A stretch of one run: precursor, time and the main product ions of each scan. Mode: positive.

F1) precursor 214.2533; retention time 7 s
-----
(57.9203 5%)
(60.0222 6%)
(86.0876 6%)
(90.0955 6%)
(118.0325 5%)
(171.1901 6%)
(171.8092 6%)
(182.1035 6%)
(188.8741 7%)
(201.8066 11%)
(205.0313 10%)
(205.1157 47%)
(205.2000 15%)
(211.8172 7%)
(212.0279 7%)
(214.2532 100%)
-----

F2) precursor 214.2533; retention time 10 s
-----
(63.9179 4%)
(71.0010 5%)
(72.9517 5%)
(81.0182 4%)
(86.0904 5%)
(95.1130 5%)
(119.9849 5%)
(140.0887 5%)
(145.8651 5%)
(166.0996 5%)
(201.8052 10%)
(205.1099 40%)
(205.1950 8%)
(214.2530 100%)
-----

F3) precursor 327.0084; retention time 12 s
-----
(98.9842 18%)
(123.1365 6%)
(145.8543 6%)
(146.0020 6%)
(174.9920 43%)
(201.8063 12%)
(205.1096 42%)
(205.1260 12%)
(205.1957 9%)
(209.0957 7%)
(251.0002 100%)
(258.9284 7%)
(284.0696 25%)
(310.8699 7%)
-----

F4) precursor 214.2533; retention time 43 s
-----
(62.9034 6%)
(84.9125 5%)
(102.8481 7%)
(109.9010 6%)
(111.9082 6%)
(124.9247 6%)
(130.0436 5%)
(137.9833 5%)
(144.0769 7%)
(175.2040 6%)
(201.8058 11%)
(205.0233 7%)
(205.1069 43%)
(206.8398 5%)
(212.1365 6%)
(214.2531 100%)
-----

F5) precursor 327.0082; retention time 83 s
-----
(98.9842 19%)
(123.9322 6%)
(165.9206 7%)
(174.9921 44%)
(196.1652 7%)
(201.8008 11%)
(205.0878 8%)
(205.0978 11%)
(205.1065 47%)
(205.1246 11%)
(206.9092 6%)
(206.9134 6%)
(251.0001 100%)
(284.0692 25%)
(285.7349 6%)
(285.7570 7%)
-----

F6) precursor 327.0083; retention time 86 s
-----
(89.0526 5%)
(94.0252 5%)
(98.9843 22%)
(143.9344 5%)
(174.9922 43%)
(191.0705 6%)
(199.9061 6%)
(201.7982 8%)
(205.0236 8%)
(205.0958 9%)
(205.1098 36%)
(205.1232 9%)
(205.1956 8%)
(221.2302 5%)
(251.0000 100%)
(283.2136 5%)
(284.0699 18%)
(302.3730 6%)
-----

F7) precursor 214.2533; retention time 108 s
-----
(55.0072 4%)
(56.9800 5%)
(64.9436 4%)
(140.0669 5%)
(158.8955 4%)
(185.9113 4%)
(201.8001 11%)
(205.0234 7%)
(205.1087 36%)
(205.1947 7%)
(207.2174 4%)
(214.2531 100%)
-----

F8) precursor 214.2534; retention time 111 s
-----
(51.0518 7%)
(51.9099 6%)
(61.9013 6%)
(72.9762 7%)
(75.9454 6%)
(104.1202 6%)
(105.1090 8%)
(168.8917 6%)
(170.9586 8%)
(180.9594 6%)
(186.1051 7%)
(201.7990 10%)
(204.8194 7%)
(205.0222 11%)
(205.1075 53%)
(205.1914 11%)
(214.2531 100%)
-----

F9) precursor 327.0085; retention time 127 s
-----
(81.9821 5%)
(96.8655 7%)
(98.9844 22%)
(103.0817 7%)
(105.0628 6%)
(123.8849 7%)
(156.0701 6%)
(174.9922 48%)
(201.7971 11%)
(205.1004 55%)
(205.8466 8%)
(251.0002 100%)
(258.7171 8%)
(266.7786 7%)
(274.2545 9%)
(284.0690 22%)
(298.1857 6%)
(302.3682 8%)
-----

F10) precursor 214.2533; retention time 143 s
-----
(50.0200 5%)
(58.9596 7%)
(66.9981 5%)
(78.0455 6%)
(85.0002 5%)
(85.8692 5%)
(94.0794 5%)
(97.9621 5%)
(116.1435 5%)
(127.9534 5%)
(136.1060 6%)
(144.1138 5%)
(190.9485 6%)
(201.7951 13%)
(205.0182 7%)
(205.1029 39%)
(205.1884 9%)
(214.2531 100%)
-----

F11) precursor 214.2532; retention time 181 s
-----
(61.0051 5%)
(63.0028 5%)
(63.9771 5%)
(76.9027 6%)
(84.0447 6%)
(115.0349 6%)
(142.1205 6%)
(151.0650 7%)
(162.9043 6%)
(201.7923 12%)
(202.1589 5%)
(205.0181 10%)
(205.0838 8%)
(205.0935 10%)
(205.1030 42%)
(205.1224 6%)
(205.1893 8%)
(214.2531 100%)
-----

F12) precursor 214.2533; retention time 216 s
-----
(77.0036 5%)
(79.8864 6%)
(87.0669 5%)
(94.9401 5%)
(115.1465 6%)
(120.0703 5%)
(142.8772 5%)
(201.7904 7%)
(205.0898 15%)
(205.0987 36%)
(205.1840 7%)
(207.9676 4%)
(210.7907 5%)
(214.2530 100%)
-----

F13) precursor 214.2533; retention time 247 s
-----
(56.9392 5%)
(59.8862 5%)
(73.0312 5%)
(74.1070 5%)
(74.1082 5%)
(75.9580 5%)
(101.0689 5%)
(110.1149 6%)
(157.8316 6%)
(188.9798 6%)
(190.8372 5%)
(204.9249 5%)
(205.0100 8%)
(205.0312 5%)
(205.0698 5%)
(205.0874 13%)
(205.0950 31%)
(208.1583 5%)
(209.1651 5%)
(214.2530 100%)
-----

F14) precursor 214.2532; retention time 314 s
-----
(57.9006 6%)
(58.9003 5%)
(59.0151 6%)
(61.0273 5%)
(62.8950 5%)
(109.0947 5%)
(117.9144 6%)
(133.8504 5%)
(144.0777 5%)
(153.9094 6%)
(162.2105 6%)
(183.0006 5%)
(201.7936 11%)
(205.0129 8%)
(205.0980 44%)
(214.2529 100%)
-----

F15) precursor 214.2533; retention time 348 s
-----
(54.9037 5%)
(61.0582 5%)
(63.0302 5%)
(73.8744 5%)
(75.8742 5%)
(86.9804 6%)
(89.0849 6%)
(92.0571 5%)
(174.9355 5%)
(178.0155 6%)
(199.0852 6%)
(201.7939 8%)
(205.0163 8%)
(205.1021 42%)
(205.1877 10%)
(214.2531 100%)
-----

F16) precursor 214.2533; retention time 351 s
-----
(51.0779 6%)
(70.0120 5%)
(83.9155 5%)
(94.1270 6%)
(106.0795 5%)
(107.9221 5%)
(116.9725 5%)
(201.2375 4%)
(201.7967 7%)
(203.1326 5%)
(205.0194 9%)
(205.0958 14%)
(205.1052 31%)
(205.1211 12%)
(205.1914 6%)
(214.2529 100%)
-----

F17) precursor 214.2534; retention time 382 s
-----
(51.8950 5%)
(56.9998 6%)
(58.0792 5%)
(79.0243 6%)
(88.0893 7%)
(94.0119 6%)
(127.8771 6%)
(131.0075 7%)
(147.1859 7%)
(160.0716 6%)
(172.1888 8%)
(176.1903 6%)
(177.9439 8%)
(179.0896 6%)
(181.9048 6%)
(190.9407 6%)
(201.7949 9%)
(205.0951 18%)
(205.1047 42%)
(205.1232 13%)
(205.1900 10%)
(209.9483 6%)
(214.2530 100%)
-----

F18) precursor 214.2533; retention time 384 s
-----
(54.9060 6%)
(57.0430 5%)
(57.0795 5%)
(57.9924 6%)
(74.0382 4%)
(175.8794 5%)
(189.9581 6%)
(201.7956 11%)
(205.0179 7%)
(205.0951 18%)
(205.1040 32%)
(205.1177 7%)
(205.1244 7%)
(205.1884 7%)
(214.2529 100%)
-----

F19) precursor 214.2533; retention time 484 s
-----
(50.9111 5%)
(68.9525 6%)
(89.0011 6%)
(131.8698 6%)
(149.8692 5%)
(154.0819 6%)
(156.9074 7%)
(156.9557 6%)
(161.1332 9%)
(179.1430 10%)
(190.2111 6%)
(200.2519 7%)
(201.7925 11%)
(205.0697 6%)
(205.0836 11%)
(205.0938 45%)
(207.9270 6%)
(214.2529 100%)
-----

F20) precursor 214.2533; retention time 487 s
-----
(54.9718 6%)
(73.9602 6%)
(78.9617 5%)
(107.1058 6%)
(115.9192 6%)
(172.9048 7%)
(179.1438 10%)
(201.7918 15%)
(204.0020 6%)
(205.0779 9%)
(205.0884 17%)
(205.0977 38%)
(205.1177 9%)
(214.2530 100%)
-----

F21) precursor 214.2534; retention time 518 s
-----
(53.9363 7%)
(59.0882 7%)
(64.0050 7%)
(127.0776 6%)
(141.0506 6%)
(144.1414 7%)
(200.0268 5%)
(200.1931 8%)
(201.7889 13%)
(205.0059 10%)
(205.0902 49%)
(214.2529 100%)
-----

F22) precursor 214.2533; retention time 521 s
-----
(57.9580 5%)
(74.9197 5%)
(90.0683 5%)
(90.9034 7%)
(93.0845 5%)
(118.1256 6%)
(125.1455 6%)
(176.8831 6%)
(201.7878 7%)
(205.0763 6%)
(205.0862 8%)
(205.0967 39%)
(205.1137 6%)
(212.2491 5%)
(214.2529 100%)
-----

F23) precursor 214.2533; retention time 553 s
-----
(82.0843 7%)
(85.0156 8%)
(86.0874 6%)
(88.1035 6%)
(118.1028 6%)
(129.8871 8%)
(145.8112 7%)
(152.0512 7%)
(160.9895 7%)
(175.2106 7%)
(176.0644 7%)
(180.9243 7%)
(198.9910 8%)
(201.7910 11%)
(205.0148 8%)
(205.0216 8%)
(205.0900 15%)
(205.0987 41%)
(205.1860 11%)
(214.2530 100%)
-----

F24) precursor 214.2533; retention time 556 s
-----
(88.9233 5%)
(128.9306 6%)
(145.0926 5%)
(148.1767 6%)
(201.7883 13%)
(205.0093 13%)
(205.0946 40%)
(205.1803 8%)
(214.2530 100%)
-----

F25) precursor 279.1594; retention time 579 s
-----
(82.9080 6%)
(92.8759 6%)
(140.9998 6%)
(149.0236 100%)
(201.7863 13%)
(205.0940 48%)
(258.7148 7%)
(274.2414 8%)
(275.9794 6%)
-----

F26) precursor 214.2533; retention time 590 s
-----
(50.9892 7%)
(57.0694 6%)
(60.9914 7%)
(65.9416 6%)
(75.9395 5%)
(77.9230 6%)
(135.1246 6%)
(139.8276 6%)
(140.1216 7%)
(148.1079 6%)
(150.1516 7%)
(185.2121 7%)
(198.0221 6%)
(205.0845 21%)
(205.0941 39%)
(205.1081 13%)
(214.2530 100%)
-----

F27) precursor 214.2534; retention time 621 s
-----
(55.9736 5%)
(58.0031 6%)
(58.0534 5%)
(60.0415 5%)
(63.8871 5%)
(67.9519 6%)
(80.0343 5%)
(94.0592 7%)
(99.8812 6%)
(115.1500 6%)
(141.0008 27%)
(149.9520 6%)
(158.0273 29%)
(194.0373 5%)
(201.7914 10%)
(205.0070 8%)
(205.0756 9%)
(205.0925 41%)
(205.1123 7%)
(205.1764 7%)
(214.2529 100%)
-----

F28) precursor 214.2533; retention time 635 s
-----
(70.9690 5%)
(73.9527 6%)
(129.8753 6%)
(129.8842 6%)
(141.0010 14%)
(142.1672 5%)
(145.8410 6%)
(158.0274 15%)
(205.0094 9%)
(205.0941 48%)
(214.2531 100%)
-----

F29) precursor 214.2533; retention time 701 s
-----
(54.9272 8%)
(60.0746 7%)
(103.9241 6%)
(112.9778 6%)
(118.9642 9%)
(123.1085 7%)
(138.9865 8%)
(201.7879 11%)
(205.0809 53%)
(210.9074 8%)
(214.2531 100%)
-----

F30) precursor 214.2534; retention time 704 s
-----
(70.9519 6%)
(132.1380 6%)
(172.8895 6%)
(173.7988 5%)
(182.2091 6%)
(197.8914 5%)
(201.7876 11%)
(205.0002 7%)
(205.0856 45%)
(214.2529 100%)
-----

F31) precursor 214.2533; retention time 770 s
-----
(51.9249 5%)
(73.9676 5%)
(116.1449 6%)
(144.8640 6%)
(149.0301 7%)
(192.2444 6%)
(201.7942 11%)
(201.9957 6%)
(205.0754 18%)
(205.0851 37%)
(205.1014 8%)
(205.1699 7%)
(214.2528 100%)
-----

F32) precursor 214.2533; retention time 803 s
-----
(69.8925 5%)
(84.9979 6%)
(118.1136 6%)
(128.8345 6%)
(139.1675 5%)
(157.0297 6%)
(183.1925 5%)
(192.8777 5%)
(201.7907 15%)
(205.0092 8%)
(205.0939 45%)
(205.1794 10%)
(214.2529 100%)
-----

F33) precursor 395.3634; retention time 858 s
-----
(180.1749 11%)
(181.1032 4%)
(197.2013 100%)
(201.7894 5%)
(203.8894 4%)
(205.0142 5%)
(205.0902 8%)
(205.0999 26%)
(205.1106 5%)
(205.1846 4%)
(230.8423 3%)
(241.8617 4%)
(243.1610 4%)
(249.8938 5%)
(258.7829 4%)
(267.7770 4%)
(279.1587 7%)
(284.0695 15%)
(289.3259 4%)
(326.0454 4%)
(329.7356 6%)
(352.6963 4%)
(395.3640 5%)
-----

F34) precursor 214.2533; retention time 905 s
-----
(71.0170 8%)
(73.8964 6%)
(74.8937 6%)
(80.0531 6%)
(81.8835 7%)
(81.9687 5%)
(104.8938 6%)
(109.0371 5%)
(110.9022 5%)
(114.9012 6%)
(142.1865 6%)
(169.0048 6%)
(201.7896 11%)
(205.0791 7%)
(205.0876 10%)
(205.0943 12%)
(205.1038 38%)
(214.2530 100%)
-----

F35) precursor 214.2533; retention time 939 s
-----
(75.9645 6%)
(89.8905 5%)
(99.9984 5%)
(129.8773 8%)
(148.9245 7%)
(149.0055 8%)
(152.8737 6%)
(161.0371 7%)
(173.1775 8%)
(184.1870 6%)
(184.1930 6%)
(190.9266 8%)
(201.7945 11%)
(205.0196 9%)
(205.0956 19%)
(205.1058 44%)
(214.2528 100%)
-----

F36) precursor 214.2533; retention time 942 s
-----
(50.9723 7%)
(51.9619 7%)
(92.9361 6%)
(148.9524 6%)
(175.9448 6%)
(195.8472 7%)
(201.7963 9%)
(202.7737 8%)
(205.0950 17%)
(205.1048 45%)
(205.1240 14%)
(205.1915 8%)
(207.9238 7%)
(210.9146 6%)
(214.2529 100%)
-----

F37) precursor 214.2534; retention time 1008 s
-----
(54.0458 5%)
(54.9868 7%)
(65.0084 7%)
(146.8282 6%)
(165.9126 10%)
(168.0613 7%)
(192.1968 6%)
(195.1094 7%)
(201.1122 7%)
(201.8013 11%)
(205.0918 11%)
(205.0957 11%)
(205.1069 46%)
(205.1242 11%)
(205.1914 7%)
(214.2531 100%)
-----

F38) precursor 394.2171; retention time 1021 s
-----
(99.8634 5%)
(116.8726 5%)
(123.9704 6%)
(148.1011 5%)
(165.9340 5%)
(173.1666 5%)
(197.8996 5%)
(205.0193 8%)
(205.0953 9%)
(205.1057 39%)
(205.1169 7%)
(205.1906 8%)
(208.1598 5%)
(284.0704 21%)
(291.0034 6%)
(308.2539 6%)
(336.1415 5%)
(360.9276 6%)
(389.4622 6%)
(394.2166 100%)
-----

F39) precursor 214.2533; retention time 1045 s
-----
(55.9080 7%)
(58.8961 5%)
(59.0763 6%)
(63.9388 5%)
(65.9135 7%)
(66.0552 5%)
(67.0323 5%)
(72.0428 6%)
(72.9720 6%)
(132.0923 6%)
(155.9363 6%)
(170.7941 6%)
(173.8624 6%)
(187.8396 6%)
(201.7976 11%)
(204.9352 6%)
(205.0211 10%)
(205.1078 49%)
(214.2529 100%)
-----

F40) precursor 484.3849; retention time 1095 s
-----
(124.0573 4%)
(127.8320 4%)
(140.0689 5%)
(140.1338 4%)
(201.8011 8%)
(205.0646 5%)
(205.0852 5%)
(205.0958 6%)
(205.1086 30%)
(205.1230 7%)
(211.1320 4%)
(249.7952 5%)
(250.2125 4%)
(263.1748 6%)
(284.0701 17%)
(298.1598 4%)
(309.0132 5%)
(327.2014 100%)
(329.7449 7%)
(357.8704 4%)
(393.1648 5%)
(403.0352 4%)
(418.4846 9%)
(441.1021 4%)
(459.1253 5%)
-----

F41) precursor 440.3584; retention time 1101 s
-----
(148.1773 5%)
(149.0236 6%)
(158.8993 5%)
(201.8012 11%)
(205.0234 6%)
(205.0909 9%)
(205.1072 34%)
(205.1247 8%)
(227.1206 5%)
(249.8772 6%)
(271.8564 7%)
(279.2083 4%)
(283.1752 100%)
(283.8401 5%)
(284.0701 20%)
(302.3501 6%)
(313.2950 5%)
(321.8119 5%)
(335.0159 8%)
(367.8466 5%)
(398.2129 6%)
(405.0116 5%)
(418.4815 7%)
-----

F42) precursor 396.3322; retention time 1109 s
-----
(109.1014 4%)
(133.0860 9%)
(178.8601 5%)
(179.8193 5%)
(201.8040 8%)
(205.1069 33%)
(205.1918 6%)
(239.1489 100%)
(246.8302 5%)
(249.8845 5%)
(261.0789 4%)
(267.7964 5%)
(274.2549 5%)
(284.0698 20%)
(301.7100 5%)
(302.3636 5%)
(335.0314 4%)
(363.2832 4%)
(369.8877 5%)
(376.1875 4%)
-----

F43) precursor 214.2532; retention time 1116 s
-----
(53.0678 6%)
(56.0138 10%)
(57.0653 6%)
(71.0175 7%)
(94.9181 8%)
(95.9812 7%)
(98.0921 7%)
(101.0925 6%)
(107.1199 7%)
(108.0412 7%)
(163.1154 6%)
(201.8036 16%)
(205.1071 56%)
(208.7682 7%)
(214.2530 100%)
-----

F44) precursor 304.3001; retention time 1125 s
-----
(71.9952 3%)
(95.8794 3%)
(124.9985 3%)
(141.9791 3%)
(148.8965 3%)
(161.9571 3%)
(163.0746 3%)
(164.1192 3%)
(196.9147 3%)
(204.0123 3%)
(205.0204 5%)
(205.1046 23%)
(205.1887 5%)
(212.2374 100%)
(218.8486 3%)
(247.0074 3%)
(248.1915 3%)
(274.2635 4%)
(284.0706 10%)
(304.2997 52%)
-----

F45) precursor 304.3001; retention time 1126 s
-----
(71.0775 3%)
(76.1027 3%)
(76.9415 3%)
(93.0411 3%)
(110.0190 3%)
(125.1047 3%)
(139.1316 3%)
(143.8202 3%)
(160.1606 3%)
(201.1446 3%)
(201.8024 5%)
(202.7774 3%)
(205.1077 22%)
(210.0521 3%)
(212.2372 100%)
(249.9018 3%)
(263.1164 3%)
(268.9933 3%)
(271.1674 3%)
(275.1102 3%)
(283.0673 3%)
(284.0695 14%)
(304.2997 53%)
-----

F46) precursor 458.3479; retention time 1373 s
-----
(122.1277 6%)
(149.8083 6%)
(161.1915 7%)
(165.0107 7%)
(165.9131 9%)
(201.8031 11%)
(205.0921 6%)
(205.1049 15%)
(205.1142 40%)
(205.1292 17%)
(280.7794 7%)
(284.0703 27%)
(294.3389 7%)
(315.1803 100%)
(317.1692 7%)
(329.7213 7%)
(345.6590 8%)
(356.6525 7%)
(410.2507 6%)
(448.7850 8%)
-----

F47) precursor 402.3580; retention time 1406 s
-----
(135.1094 5%)
(159.9375 5%)
(163.1199 6%)
(169.9667 6%)
(201.8056 9%)
(205.0848 7%)
(205.1089 41%)
(242.0189 6%)
(264.0409 6%)
(274.2742 9%)
(283.2629 100%)
(284.0694 20%)
(285.6906 7%)
(295.1302 6%)
(329.6848 6%)
(329.7341 9%)
(394.0978 6%)
(395.6614 8%)
-----

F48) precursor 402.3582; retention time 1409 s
-----
(114.0647 5%)
(129.0602 5%)
(148.9230 5%)
(181.1526 5%)
(188.1000 5%)
(192.8969 5%)
(201.8061 8%)
(205.0270 7%)
(205.0829 5%)
(205.0981 12%)
(205.1116 36%)
(205.1259 10%)
(205.1975 6%)
(258.7729 6%)
(272.7088 5%)
(279.1613 6%)
(283.2632 100%)
(284.0701 19%)
(345.9578 5%)
(373.3181 8%)
-----

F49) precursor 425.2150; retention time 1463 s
-----
(115.9179 4%)
(156.1766 4%)
(177.1288 4%)
(178.8782 4%)
(186.8746 4%)
(191.1370 4%)
(201.8112 9%)
(203.9612 4%)
(205.1126 4%)
(205.1243 28%)
(205.1392 9%)
(243.2682 4%)
(263.7412 4%)
(281.1372 7%)
(284.0695 17%)
(285.1020 4%)
(302.3732 5%)
(340.9653 4%)
(341.2541 4%)
(347.8107 4%)
(349.1498 5%)
(357.1085 5%)
(365.1935 100%)
(375.7171 5%)
(418.5103 7%)
-----

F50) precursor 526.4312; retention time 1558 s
-----
(131.8371 6%)
(143.8178 8%)
(164.1780 6%)
(187.8669 7%)
(201.8192 8%)
(205.0476 8%)
(205.1325 43%)
(205.2168 8%)
(215.8236 5%)
(222.9584 6%)
(223.9251 6%)
(250.7620 7%)
(250.8567 6%)
(264.1161 6%)
(267.3004 7%)
(273.1790 6%)
(284.0700 23%)
(287.9626 6%)
(319.2851 7%)
(323.8816 6%)
(327.2015 100%)
(329.6939 8%)
(370.9024 8%)
(428.8839 6%)
(441.7074 6%)
(468.2287 6%)
(472.4678 12%)
-----

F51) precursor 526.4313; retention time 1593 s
-----
(134.9925 7%)
(148.8421 7%)
(160.9221 6%)
(202.0678 6%)
(205.0504 11%)
(205.1187 10%)
(205.1264 16%)
(205.1358 44%)
(205.1491 13%)
(205.2207 16%)
(260.3188 7%)
(283.2890 8%)
(284.0700 25%)
(322.1096 6%)
(327.2014 100%)
(330.8601 6%)
(335.0454 9%)
(372.7835 8%)
(398.3080 8%)
(418.5155 8%)
(448.7427 8%)
(456.8824 7%)
(472.4711 12%)
(503.0995 7%)
(510.3433 8%)
(511.0999 7%)
-----

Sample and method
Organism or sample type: Chlorella sorokiniana
Instrument: LTQ Orbitrap
Preparation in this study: Microalgal cultures extracted with ethyl acetate, methanol, butanol, butanol:dichloromethane (1:1) or acetonitrile; analysed by LC-MS on an LTQ Orbitrap.
Material: culture
Dataset: Thesis - Chapter 3: Extraction Solvent
